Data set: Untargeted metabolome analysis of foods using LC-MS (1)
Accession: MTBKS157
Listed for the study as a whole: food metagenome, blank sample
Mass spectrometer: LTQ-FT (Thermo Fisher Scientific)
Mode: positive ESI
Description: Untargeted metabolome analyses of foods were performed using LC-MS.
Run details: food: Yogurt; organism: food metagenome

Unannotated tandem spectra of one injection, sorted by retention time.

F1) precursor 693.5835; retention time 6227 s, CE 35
521.6330 100
467.4659 50
539.1724 33
465.5460 22
485.3418 18
429.4486 12
493.0306 11
373.1147 10
551.5571 9
390.2679 9
559.7870 9
450.5205 9
339.2740 7
613.4705 7

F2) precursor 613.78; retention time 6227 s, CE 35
357.4056 100
568.2421 92
595.7746 78
596.4504 71
358.1091 65
484.2104 50
563.5795 50
287.0651 45
499.2904 42
375.1498 37
547.0139 37
572.4559 35
511.3144 34
307.1675 33

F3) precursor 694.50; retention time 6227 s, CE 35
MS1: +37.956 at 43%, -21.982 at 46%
663.4893 100
521.4869 47
539.1685 19
467.4877 19
522.6061 17
465.5535 16
662.7847 13
607.5253 7
468.4780 7
484.7544 5
485.3708 4
466.4402 4
540.0895 4
644.8231 3

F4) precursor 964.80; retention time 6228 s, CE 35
924.3486 100
774.2183 73
879.5099 49
906.0140 39
946.9510 30
874.2725 30
835.9106 17
723.4647 14
625.3549 13
630.1744 10

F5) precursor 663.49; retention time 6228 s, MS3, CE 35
607.3901 100
551.3831 28

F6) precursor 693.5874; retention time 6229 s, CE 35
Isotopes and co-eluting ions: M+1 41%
521.5735 100
411.3809 47
539.2770 35
467.4923 25
465.4658 22
429.0393 18
538.6492 13
643.5319 10
485.1900 7
662.4217 6
675.2082 6
279.3379 4
661.5328 4
644.6403 4

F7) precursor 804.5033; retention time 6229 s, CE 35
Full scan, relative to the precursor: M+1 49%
787.3564 100
655.3757 21
786.7521 18
743.3305 18
785.8000 15
683.4221 14
268.1112 8
772.7369 8
353.1544 7
489.4956 7
586.5943 6
549.1803 6
755.6013 6
399.4788 5

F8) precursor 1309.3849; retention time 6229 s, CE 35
927.6970 100
1277.3158 94
1132.6221 72
850.1975 52
961.8324 34
1156.8334 28
1263.9917 19

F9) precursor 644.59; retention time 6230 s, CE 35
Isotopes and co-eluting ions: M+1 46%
626.7711 100
613.4504 62
595.4005 58
509.1393 57
447.0740 47
342.1237 47
414.7631 38
468.9582 37
627.5654 36
282.9413 35
523.2280 31
361.1618 26
373.3829 26
327.2324 22

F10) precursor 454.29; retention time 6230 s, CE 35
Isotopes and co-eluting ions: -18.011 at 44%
422.3438 100
436.5000 85
423.2705 68
405.0241 40
387.1040 28
437.4610 22
281.3208 22
435.6810 22
397.7724 22
399.3968 18
239.0186 17
179.1637 15
137.1507 14
406.2162 12

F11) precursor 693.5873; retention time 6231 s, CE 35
521.5449 100
467.5707 35
411.5015 33
539.2635 29
465.5025 13
429.0215 8
485.0579 7
661.8636 6
676.4175 5
483.0167 5
428.2135 4
634.3452 4
537.9971 3
621.3348 3

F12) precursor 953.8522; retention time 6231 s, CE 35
936.4770 100
832.2021 67
935.8133 40
397.1077 31
803.1227 26
892.4546 24
477.3019 21
937.7566 21
471.4507 20
396.3626 20
305.6688 18
442.1939 18
904.3396 17
909.7186 17

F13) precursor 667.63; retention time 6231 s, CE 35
523.6686 100
541.2291 26
400.9774 15
383.4433 14
649.4521 11
618.4572 10
631.3155 8
516.3463 8
651.0294 6
636.6478 5
610.3447 4
562.3935 4
548.6715 4
600.5484 3

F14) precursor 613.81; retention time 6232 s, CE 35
596.3381 100
564.0563 58
595.5593 34
479.0898 31
582.4999 24
345.8746 19
357.2474 16
461.5576 12
556.3549 12
530.5062 11
554.6055 11
441.9412 10
356.4161 10
259.1181 10

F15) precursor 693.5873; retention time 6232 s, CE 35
663.4515 100
521.4586 35
522.4915 28
411.4396 16
539.2162 14
607.3283 10
465.5261 6
484.7138 6
540.1923 5
429.2010 5
645.6827 4
627.6265 4
676.3309 3
559.6729 3

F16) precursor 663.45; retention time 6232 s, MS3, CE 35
607.4501 100
551.2975 46
495.2930 4
489.5963 3

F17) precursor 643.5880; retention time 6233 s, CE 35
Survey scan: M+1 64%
625.7938 100
612.2271 65
508.0629 41
507.2366 29
580.2322 29
594.3155 26
576.6212 20
562.6300 19
445.4792 16
583.7983 15
219.8501 14
374.3862 13
557.2508 12
424.6729 12

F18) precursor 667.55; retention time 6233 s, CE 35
523.5475 100
541.2346 29
383.4365 22
649.6246 5
401.3881 4
540.4173 3
563.6013 2
648.6439 2
608.9976 2
597.4219 2

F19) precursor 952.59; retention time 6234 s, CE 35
831.3823 100
935.9072 96
524.9495 95
909.8349 77
523.6329 70
910.7578 68
503.1888 65
353.0501 53
610.4484 51
533.5127 48
397.0019 45
777.1370 41
888.6461 37
638.3041 36

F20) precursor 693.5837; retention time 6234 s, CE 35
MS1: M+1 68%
663.4449 100
521.5540 27
522.5730 12
539.1577 11
411.4031 9
412.4235 7
645.6611 6
465.5336 5
540.2331 3
467.4292 3
607.5056 3
567.6352 2
659.1887 2
348.9821 2

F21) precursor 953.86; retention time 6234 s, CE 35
936.0805 100
832.3251 21
485.4083 16
698.3669 13
329.0176 12
478.5220 11
937.8788 10
745.7686 10
523.6391 9
725.4409 8
936.9241 7
824.9481 7
418.4165 7
831.3992 6

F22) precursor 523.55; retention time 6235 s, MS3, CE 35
507.5383 100
271.2674 34
289.2953 20
211.0629 13
295.1864 11
331.2263 9
279.2737 8
197.3106 8
237.1307 7
303.0313 5
243.0066 4
313.1310 3
209.3392 3
199.1479 3

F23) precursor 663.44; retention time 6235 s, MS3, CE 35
607.4160 100
551.3145 24
558.3361 11
482.9572 11
256.5974 6

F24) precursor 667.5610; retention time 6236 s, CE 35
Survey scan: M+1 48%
523.6323 100
541.2094 33
383.4579 25
540.5177 5
401.1664 5
649.6163 3
563.4557 2
648.6628 2

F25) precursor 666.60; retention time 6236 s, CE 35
648.4141 100
599.4822 90
634.6468 79
617.1740 59
381.2722 38
635.5189 32
522.7527 32
603.4360 30
523.3683 30
589.6861 25
564.3962 24
213.2721 22
343.1205 22
605.9023 21

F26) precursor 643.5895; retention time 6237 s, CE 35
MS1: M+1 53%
612.3832 100
625.3482 61
626.2317 42
497.5870 34
576.4547 34
492.2496 27
433.2930 25
411.3994 22
287.1247 21
558.7260 21
565.2960 20
299.2720 20
585.6514 17
507.3859 16

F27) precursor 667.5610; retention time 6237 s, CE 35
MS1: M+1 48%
523.6252 100
524.5432 97
541.5261 63
542.1966 45
247.1404 22
637.0200 21
384.3684 15
601.4294 10
176.1263 10
540.3118 10
400.6837 9
619.3043 8
402.0366 7
287.1867 5

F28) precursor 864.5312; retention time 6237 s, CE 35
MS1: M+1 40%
847.5121 100
743.1457 63
846.8242 43
520.8331 13
627.3266 9
477.0781 8
710.7953 6
429.2021 6
719.7516 6
761.2907 6
377.1577 5
577.7901 5
796.7342 5
764.0844 4

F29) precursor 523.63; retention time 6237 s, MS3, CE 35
271.3531 100
507.3834 32
312.9115 21
295.3375 17
311.9169 11
288.9744 9
485.1290 9
497.2042 4
467.5681 4
168.3851 3
329.6417 3

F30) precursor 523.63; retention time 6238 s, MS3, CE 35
507.6297 100
271.2708 48
327.3080 23
272.1442 17
468.8346 12
295.6931 11
197.2463 10
289.0440 9
412.8774 8
210.8007 8
508.4839 8
287.4083 5

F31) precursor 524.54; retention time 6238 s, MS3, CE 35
508.7596 100
272.1776 34
331.0713 32
296.2821 22
289.0939 20
241.2117 19
406.0967 18
507.6083 14
198.8217 10
314.3923 9
170.2959 6
239.9960 4
289.9039 3

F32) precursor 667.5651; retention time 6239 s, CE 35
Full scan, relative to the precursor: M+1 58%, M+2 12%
523.5258 100
541.1358 31
383.4553 17
540.4111 4
401.1084 3

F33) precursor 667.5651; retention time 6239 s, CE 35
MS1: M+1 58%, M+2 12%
523.5280 100
524.5469 91
541.2204 38
383.2940 34
542.2703 26
384.3155 12
637.2849 10
401.2057 7
540.5504 6
563.4777 5
402.3053 5
619.4903 5
651.1907 4
367.3994 2

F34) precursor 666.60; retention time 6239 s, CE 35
617.5306 100
616.7757 78
635.1201 71
526.3684 37
573.6200 35
631.5450 34
599.5128 32
649.8325 25
581.2103 21
648.6779 20
620.5628 18
535.4465 18
575.4529 17
255.3170 17

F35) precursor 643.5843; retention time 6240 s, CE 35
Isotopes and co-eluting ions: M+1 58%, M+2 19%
625.4624 100
626.1275 93
626.7746 71
573.2053 52
508.2565 46
612.3812 46
576.2029 39
288.2531 33
468.5609 33
388.2945 32
611.1691 32
600.6158 32
571.6243 28
301.3444 27

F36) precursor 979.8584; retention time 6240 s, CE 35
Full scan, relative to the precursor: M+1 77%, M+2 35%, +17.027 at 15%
695.7935 100
835.9506 23
921.5498 4
961.0041 4
289.3332 3
695.1765 3
779.7053 3
793.2063 2
879.9523 2
912.6922 2
896.1523 2
575.8311 2

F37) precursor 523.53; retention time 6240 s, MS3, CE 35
507.5646 100
271.3077 72
289.1588 26
279.1908 15
295.0887 11
351.2277 9
224.9435 5
169.0247 5
269.3013 4
211.0269 3
313.1542 3
311.7423 3
335.2709 2
293.2785 2

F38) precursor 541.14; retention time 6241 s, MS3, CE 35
445.6521 100
282.3955 72

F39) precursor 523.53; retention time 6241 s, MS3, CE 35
507.6553 100
271.1881 24
211.2407 15
383.5443 12
269.5792 10
356.6456 9
508.5028 7
479.7947 6
289.1437 5
293.2076 4
425.7529 3

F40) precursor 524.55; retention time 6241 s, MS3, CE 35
508.7773 100
272.3075 83
508.1235 68
271.3212 62
210.9840 17
280.2207 11
296.1559 10
289.1893 10
290.2471 9
270.2947 8
314.4120 7
282.4327 5
468.8890 5
278.8368 4

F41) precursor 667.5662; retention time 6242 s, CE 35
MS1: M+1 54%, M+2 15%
523.5052 100
541.1826 30
383.4160 19
540.5298 7
400.9931 5

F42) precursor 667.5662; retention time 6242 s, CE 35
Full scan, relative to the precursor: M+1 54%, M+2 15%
524.6253 100
523.6104 79
542.1291 36
541.2415 34
383.3983 29
384.3580 15
540.5156 7
400.7394 5
401.9489 5
637.3876 5
619.4866 4
563.0737 3
650.2762 3
564.4506 2

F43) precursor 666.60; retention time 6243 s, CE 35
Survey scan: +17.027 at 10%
635.4534 100
617.5558 60
648.4216 35
649.2579 22
599.6234 20
649.9891 19
269.0363 18
410.1753 15
550.8553 14
522.3443 12
473.2506 12
340.3796 12
536.6319 11
665.0192 9

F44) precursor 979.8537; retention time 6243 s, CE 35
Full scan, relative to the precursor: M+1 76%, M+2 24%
695.7944 100
835.8875 14
947.4251 3
717.3482 3
737.6993 2
792.7316 2

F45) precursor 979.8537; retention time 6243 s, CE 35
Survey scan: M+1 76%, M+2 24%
696.8405 100
695.8054 93
835.9220 17
963.6135 17
837.1445 8
700.8413 6
962.4003 5
733.9229 4

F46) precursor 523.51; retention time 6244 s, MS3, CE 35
507.6039 100
271.2417 98
289.0284 24
312.9587 18
295.4031 14
253.2521 5
211.1058 5
182.9170 3
269.3215 3
239.1556 3
411.4522 3
279.0768 3
505.7984 2
169.0978 2

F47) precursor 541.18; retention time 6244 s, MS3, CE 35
146.0863 100

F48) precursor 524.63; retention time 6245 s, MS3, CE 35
508.4536 100
271.2590 45
272.3275 43
354.0485 28
269.0418 16
168.1557 9
370.5389 6
314.4007 5
210.1149 4

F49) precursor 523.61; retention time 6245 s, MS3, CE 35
507.3150 100
271.2363 79
508.5738 54
289.0626 39
272.4113 39
313.2581 17
331.2465 15
295.1017 14
269.4584 14
279.4924 11
211.1667 11
426.4863 6
289.9291 6
193.1687 5

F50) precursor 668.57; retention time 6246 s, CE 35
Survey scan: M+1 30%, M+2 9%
523.5594 100
524.6398 72
541.2293 37
542.1780 27
383.3752 24
384.4130 10
400.9191 8
540.5711 5
564.0379 4
402.1331 2
619.3335 2

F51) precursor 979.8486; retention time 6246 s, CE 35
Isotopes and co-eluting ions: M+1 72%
695.7603 100
835.9203 7
677.5554 5
961.6386 4
577.5316 3
781.6053 3
919.7624 3
655.8687 2
912.4471 2

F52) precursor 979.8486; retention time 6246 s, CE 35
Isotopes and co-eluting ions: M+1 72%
695.8961 100
696.8221 91
808.1680 31
863.3140 20
837.0756 17
430.6924 17
935.4645 15
623.5781 12
919.8240 12
653.2360 7
749.5333 5

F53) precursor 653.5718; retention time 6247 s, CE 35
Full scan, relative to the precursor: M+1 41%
383.3958 100
635.6965 76
401.4222 61
604.4448 51
448.8993 46
586.4780 40
467.0692 36
214.9729 34
581.1251 32
518.7372 29
620.4364 28
617.6185 25
200.8957 24
637.1531 22

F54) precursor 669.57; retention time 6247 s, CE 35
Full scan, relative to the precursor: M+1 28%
524.6343 100
525.6391 93
542.3969 42
384.4229 30
523.8111 30
541.4630 30
543.2076 26
383.4401 12
651.8840 5
385.4217 5
638.2861 4
637.2308 4
445.2875 4
564.2257 4

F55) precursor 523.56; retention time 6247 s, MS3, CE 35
507.4838 100
271.2877 95
289.0522 20
210.8372 12
508.5922 11
270.6442 10
354.2779 8
272.3921 5
290.2557 5
331.1846 5
369.4182 5
170.8594 5
269.3391 5
383.5303 3

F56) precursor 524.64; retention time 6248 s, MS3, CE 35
508.5184 100
272.2654 42
296.1874 22
290.1002 14
271.2323 12
295.1671 12
211.9137 10
370.3140 8
187.0516 8
355.4924 7
270.2025 6
356.1429 5
288.9391 5
313.3304 4

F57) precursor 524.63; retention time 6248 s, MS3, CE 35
508.7944 100
509.7291 39
272.2562 27
271.3287 24
273.4623 22
313.3557 18
185.0610 16
351.3893 16
209.2744 12
269.2344 10
232.5118 8
243.0894 7
314.2378 6
193.1209 5

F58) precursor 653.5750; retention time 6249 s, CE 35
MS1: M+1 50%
383.1944 100
635.4269 79
562.3699 51
604.4859 47
636.1383 44
243.2647 43
369.2741 35
341.0161 29
590.3757 27
622.7074 24
373.1558 24
551.6343 24
365.9823 22
271.2017 20

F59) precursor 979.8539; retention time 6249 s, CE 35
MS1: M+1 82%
696.8030 100
695.7692 75
836.9131 20
835.8169 20
855.0081 10
948.3615 8
945.5190 7
651.7220 5
963.0314 5
964.1444 5
962.4042 5
707.6284 5
830.0406 5
935.9792 4

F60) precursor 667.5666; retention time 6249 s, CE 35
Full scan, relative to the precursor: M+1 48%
524.6178 100
525.6317 87
543.2246 42
542.2556 36
523.6431 25
541.5610 23
385.4396 13
651.0904 9
403.3046 7
638.1314 6
620.3709 6
564.5872 5
602.8948 5
401.0921 5

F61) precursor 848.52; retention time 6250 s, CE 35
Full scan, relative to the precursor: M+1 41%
831.0626 100
831.8688 16
732.0435 13
699.3615 12
417.2402 8
688.8891 8
373.2909 6
727.5216 6
743.6664 5
780.7934 4
787.6400 4
353.3525 4
804.6782 3
495.7579 3

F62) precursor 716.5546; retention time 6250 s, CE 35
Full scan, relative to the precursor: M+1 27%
699.1921 100
329.2726 6
680.8205 5
595.2191 4
631.5558 4
352.9931 3
649.4682 3
667.0021 3
648.4579 3
477.4991 3
613.3706 3
635.4870 2
685.2662 2
656.3570 2

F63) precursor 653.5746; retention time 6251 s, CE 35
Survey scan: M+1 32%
635.6976 100
608.3789 65
265.1713 60
383.2466 50
355.3326 40
341.9763 39
471.3339 32
327.0682 30
618.5543 29
607.5795 29
429.9193 28
579.1817 27
317.2969 27
636.7532 26

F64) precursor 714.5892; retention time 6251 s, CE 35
699.3903 100
698.3893 19
595.4082 8
681.2276 7
667.4443 7
429.0802 6
503.2361 6
666.3030 4
684.2313 3
649.3591 3
523.2974 3
685.3862 3
567.4643 3
309.3766 3

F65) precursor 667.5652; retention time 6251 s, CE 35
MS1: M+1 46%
525.5808 100
524.6143 81
543.0712 75
523.5376 45
542.1057 45
384.3490 25
541.1597 21
309.0029 13
638.3018 12
620.4745 11
402.7663 10
651.8312 7
435.0524 7
383.4647 6

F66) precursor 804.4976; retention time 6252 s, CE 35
787.2915 100
743.3399 15
593.0456 8
353.0367 7
417.1060 7
315.3163 7
373.3693 6
683.3550 5
657.9059 4
754.6588 4
629.5168 4
529.4652 4
521.1001 3
755.6924 3

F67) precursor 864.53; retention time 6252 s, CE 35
847.3414 100
743.3421 70
814.7803 12
796.6038 10
607.7918 10
611.4025 9
832.6113 8
329.2442 8
419.4406 8
793.1646 7
639.1416 7
797.4619 7
633.6904 7
422.8656 6

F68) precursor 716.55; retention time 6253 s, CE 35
699.2033 100
666.0709 11
697.9718 9
549.0355 6
397.1382 6
447.7432 6
567.2847 6
653.7317 6
681.1992 5
594.9781 4
432.3347 4
667.3777 4
685.5761 4
593.1111 4

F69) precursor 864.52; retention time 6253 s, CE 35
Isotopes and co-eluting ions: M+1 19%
847.3766 100
743.3544 46
832.5722 16
796.7499 11
433.0306 8
551.7975 8
577.5875 7
419.2322 7
354.9951 6
814.4260 6
519.1606 6
759.5231 6
329.0342 6
699.1266 5

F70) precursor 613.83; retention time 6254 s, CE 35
596.3876 100
595.7745 64
564.4562 36
479.2372 26
583.1583 24
565.2910 21
546.2065 18
499.5348 17
567.6592 16
271.1779 14
356.3153 14
491.6744 14
555.4785 14
582.4677 13

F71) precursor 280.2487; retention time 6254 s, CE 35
249.0162 100
263.1351 3

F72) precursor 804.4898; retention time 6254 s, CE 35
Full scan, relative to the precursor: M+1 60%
787.4443 100
683.2870 58
699.2311 31
759.8279 27
299.1714 26
522.4691 26
785.6650 23
463.2956 23
786.5945 16
475.5331 14
567.4557 14
750.4750 11
605.7224 11
510.3428 11

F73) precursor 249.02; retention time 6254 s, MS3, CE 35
172.9318 100
230.8784 13
114.9953 11
192.5949 9
174.9912 8
114.2548 7
116.7958 6
159.1568 4

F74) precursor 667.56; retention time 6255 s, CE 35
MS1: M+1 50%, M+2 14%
523.5542 100
541.0814 43
383.4594 19
400.9418 6
617.3897 5
649.8725 3
618.2967 3
635.4896 2

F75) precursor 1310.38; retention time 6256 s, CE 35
1179.4005 100
953.3772 74
1259.4041 48
1243.7214 43
747.7291 41
1236.5118 32

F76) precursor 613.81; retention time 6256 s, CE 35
596.3613 100
595.4433 59
583.1467 22
479.1316 19
358.1555 18
582.3570 18
305.3018 16
564.2042 16
597.2183 15
309.0864 14
439.2380 14
451.4714 13
326.2074 11
461.9471 11

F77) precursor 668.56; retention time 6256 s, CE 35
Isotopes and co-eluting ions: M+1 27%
523.5944 100
524.6666 87
637.4395 53
540.8948 37
383.3768 28
541.7751 25
619.2645 23
636.8199 17
542.4092 15
311.2938 11
650.3499 10
384.3465 9
623.4474 9
604.0923 7

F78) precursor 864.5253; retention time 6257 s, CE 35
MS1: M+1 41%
847.1824 100
743.2841 57
699.5147 18
803.3363 16
463.3820 14
505.4991 13
435.5266 12
833.6191 12
328.9817 12
311.3324 10
815.4009 10
832.6342 10
299.2685 8
829.5066 8

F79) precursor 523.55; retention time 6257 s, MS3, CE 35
507.6171 100
271.1325 28
183.0970 20
214.9934 15
313.2025 14
160.3784 13
210.4275 9
197.1100 9
383.2518 7
353.4473 7
288.9527 7
295.1230 6
311.7983 5
191.1078 5

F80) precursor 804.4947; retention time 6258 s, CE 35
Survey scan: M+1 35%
787.2121 100
683.2139 12
655.1407 7
699.2994 7
595.5854 6
723.3994 5
773.6011 5
758.5764 5
785.2661 4
349.4065 4
417.0331 4
785.8918 4
373.2886 4
355.3546 3

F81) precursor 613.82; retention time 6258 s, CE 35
596.3936 100
595.6003 48
582.2031 46
564.3688 33
597.3317 28
509.7244 17
577.3054 17
461.8246 12
270.8601 11
514.3386 11
358.2208 11
466.3976 10
355.2211 10
554.4752 9

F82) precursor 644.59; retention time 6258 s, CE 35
627.1309 100
626.2003 92
523.2307 72
595.3800 52
581.6245 36
497.2770 30
577.1500 26
373.0901 25
435.4619 24
609.2563 24
423.3527 23
524.2348 22
613.2933 22
627.7610 20

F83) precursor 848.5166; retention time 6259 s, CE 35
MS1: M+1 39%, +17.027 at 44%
831.5563 100
830.8813 45
781.7927 29
702.8240 29
533.3153 26
664.7125 23
770.8936 18
678.9027 13
396.2459 12
689.6705 12
753.6426 12
804.7526 10
551.2800 9
560.4028 8

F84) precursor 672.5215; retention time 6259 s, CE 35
655.4411 100
654.8247 22
605.1056 9
551.1839 5
523.2656 5
329.0164 5
636.4554 4
622.6251 4
637.2972 4
641.5853 4
373.3454 3
460.8340 3
501.8135 3
521.1759 2

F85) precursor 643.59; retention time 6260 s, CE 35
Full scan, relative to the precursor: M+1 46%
626.3583 100
506.4817 84
625.6266 69
612.3195 60
446.2831 48
451.5350 44
505.0811 42
507.5095 35
433.1367 29
222.9752 20
329.0601 20
303.3255 18
611.4837 17
346.0758 17

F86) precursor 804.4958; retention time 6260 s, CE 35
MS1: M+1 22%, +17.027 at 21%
787.4437 100
373.3842 26
786.7167 22
785.6164 12
399.4208 11
683.2051 10
407.4152 8
631.2543 8
551.3087 7
692.7606 6
773.3871 6
309.0902 6
558.3445 5
511.4368 5

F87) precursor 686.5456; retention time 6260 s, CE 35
637.4250 100
509.4542 56
551.4681 54
628.7545 43
655.1800 39
374.3255 37
669.4772 33
224.1831 29
561.1668 28
619.3495 28
628.1309 25
325.2590 25
320.8996 24
507.4260 23

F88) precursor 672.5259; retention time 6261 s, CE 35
655.4033 100
551.2484 6
654.2770 6
623.3185 5
605.4702 5
641.0968 4
265.3262 4
627.5898 4
611.2386 3
653.4657 3
567.0975 3
521.1480 3
462.8120 3
458.9786 3

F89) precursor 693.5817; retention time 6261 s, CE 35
549.6804 100
567.1785 46
383.3378 40
548.9664 11
587.3586 10
626.1149 7
589.4559 6
594.0467 6
635.2892 5
423.5015 4
662.7070 4
676.5948 4
657.5895 4
533.1895 3

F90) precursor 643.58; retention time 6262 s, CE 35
506.3653 100
612.1697 77
625.6449 62
594.2227 39
300.1777 39
576.6436 38
356.2260 35
299.2908 34
371.1096 33
626.5114 30
446.3512 29
422.1140 26
581.9752 20
507.3406 19

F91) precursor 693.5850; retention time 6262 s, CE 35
549.5229 100
567.2223 30
383.3560 15
662.2565 7
675.4457 7
588.9901 4
644.2465 4
401.0665 4
587.4207 3
605.6411 3
589.6993 2
431.4871 2
